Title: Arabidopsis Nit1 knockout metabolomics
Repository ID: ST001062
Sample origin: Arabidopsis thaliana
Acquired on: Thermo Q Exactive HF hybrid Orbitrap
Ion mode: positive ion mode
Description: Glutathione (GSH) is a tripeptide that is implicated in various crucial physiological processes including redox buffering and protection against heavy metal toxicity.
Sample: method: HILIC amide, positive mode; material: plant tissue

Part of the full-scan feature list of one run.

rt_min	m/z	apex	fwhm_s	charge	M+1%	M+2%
5.47	253.1284	6.3e6	5	-	-	-
5.47	340.0790	3.3e6	6	-	-	-
5.47	133.0609	2.4e6	5	-	-	-
5.47	161.0995	1.9e6	5	-	-	-
5.47	126.0663	1.9e6	4	-	-	-
5.47	207.0540	1.8e6	5	-	-	-
5.47	120.0657	1.4e6	4	-	-	-
5.47	174.0552	1.3e6	4	-	-	-
5.47	460.1455	1.1e6	3	-	-	-
5.48	163.0867	1.0e6	5	-	-	-
5.48	414.1617	1.5e6	7	1	20	-
5.48	115.0503	1.3e6	4	-	-	-
5.49	287.1240	5.9e6	4	1	13	-
5.49	96.0808	5.9e6	4	1	6	-
5.49	85.0285	1.5e6	5	-	-	-
5.49	457.2071	1.3e6	6	1	35	-
5.49	125.0711	1.1e6	5	-	-	-
5.50	100.0758	8.0e6	12	-	-	-
5.50	344.1166	4.7e6	3	1	16	-
5.50	113.0232	2.5e6	3	-	-	-
5.50	70.0651	1.5e6	2	-	-	-
5.50	163.0602	1.0e6	5	-	-	-
5.50	453.1033	4.7e6	3	-	-	-
5.50	145.0496	2.1e6	5	-	-	-
5.50	436.0766	1.9e6	3	1	16	-
5.50	229.1073	1.5e6	4	-	-	-
5.51	130.0976	7.2e6	2	-	-	-
5.51	146.0635	5.5e6	16	1	7	-
5.52	148.0791	4.7e6	3	-	-	-
5.52	532.2182	4.5e6	5	1	34	-
5.52	647.2717	3.5e6	4	1	34	-
5.52	310.1320	1.7e6	3	-	-	-
5.52	307.1226	1.3e6	6	-	-	-
5.52	340.1972	1.2e6	2	-	-	-
5.52	92.0369	1.1e6	8	-	-	-
5.53	88.0708	5.3e6	5	-	-	-
5.53	88.0905	4.8e6	2	-	-	-
5.53	127.1230	3.0e6	6	1	7	-
5.53	116.1071	1.1e6	4	-	-	-
5.53	88.0602	5.7e6	2	-	-	-
5.53	352.1970	2.4e6	3	-	-	-
5.53	245.1498	1.8e6	6	-	-	-
5.53	407.2024	1.3e6	5	-	-	-
5.54	88.0803	4.8e6	6	-	-	-
5.54	191.1432	4.3e6	4	-	-	-
5.54	544.2758	3.0e6	3	1	23	-
5.54	74.0713	2.3e6	5	-	-	-
5.54	159.0513	1.3e6	3	-	-	-
5.54	90.5343	1.1e6	4	-	-	-
5.54	328.1604	1.0e6	4	-	-	-
5.55	71.0686	1.5e6	6	-	-	-
5.56	87.0747	2.8e6	5	-	-	-
5.56	87.8487	2.2e6	6	-	-	-
5.56	88.3032	2.0e6	5	-	-	-
5.56	283.2383	1.1e6	6	-	-	-
5.57	322.1685	3.8e6	3	1	10	-
5.57	333.1295	3.4e6	3	-	-	-
5.57	129.1023	2.5e6	25	-	-	-
5.57	461.1449	1.6e6	3	-	-	-
5.57	178.0506	1.4e6	7	-	-	-
5.57	235.1000	1.1e6	4	-	-	-
5.58	406.1710	1.2e6	5	-	-	-
5.58	301.1584	2.9e6	5	-	-	-
5.58	534.4156	1.2e6	5	-	-	-
5.59	131.0947	1.5e6	5	-	-	-
5.60	313.0324	4.4e6	3	-	-	-
5.60	320.1343	2.7e6	3	-	-	-
5.60	338.1236	1.7e6	3	-	-	-
5.60	500.1765	1.5e6	2	-	-	-
5.60	406.2075	1.2e6	5	-	-	-
5.60	374.0763	4.1e6	3	1	18	-
5.60	396.0584	1.2e6	3	-	-	-
5.60	147.0446	1.1e6	2	-	-	-
5.60	69.2899	1.1e6	3	-	-	-
5.60	538.1327	1.0e6	2	-	-	-
5.61	212.0235	2.8e6	3	-	-	-
5.62	287.1104	3.7e6	3	1	11	-
5.62	379.0430	3.2e6	4	1	16	-
5.62	303.0844	2.0e6	3	-	-	-
5.62	363.0690	1.3e6	3	-	-	-
5.62	85.0285	1.1e6	4	-	-	-
5.63	229.1073	2.7e6	4	1	14	-
5.63	118.0864	2.3e6	4	-	-	-
5.63	161.0632	2.3e6	4	1	5	50
5.63	312.1291	2.1e6	5	1	12	-
5.63	145.0497	1.9e6	5	-	-	-
5.63	298.1150	1.6e6	4	-	-	-
5.63	310.1863	1.2e6	3	-	-	-
5.63	156.1133	4.4e6	7	-	-	-
5.63	179.0738	3.2e6	3	1	8	-
5.63	368.1919	2.3e6	4	1	21	-
5.63	386.1446	1.3e6	3	1	15	-
5.64	466.2933	4.2e6	2	1	22	-
5.64	345.1297	1.0e6	3	-	-	-
5.65	219.1528	3.2e6	4	1	10	-
5.65	452.1302	2.2e6	3	1	18	-
5.65	146.9804	1.1e6	7	-	-	-
5.65	452.1699	9.8e5	2	-	-	-
5.66	104.1071	8.0e6	5	-	-	-
5.66	268.1039	2.1e6	3	1	15	-
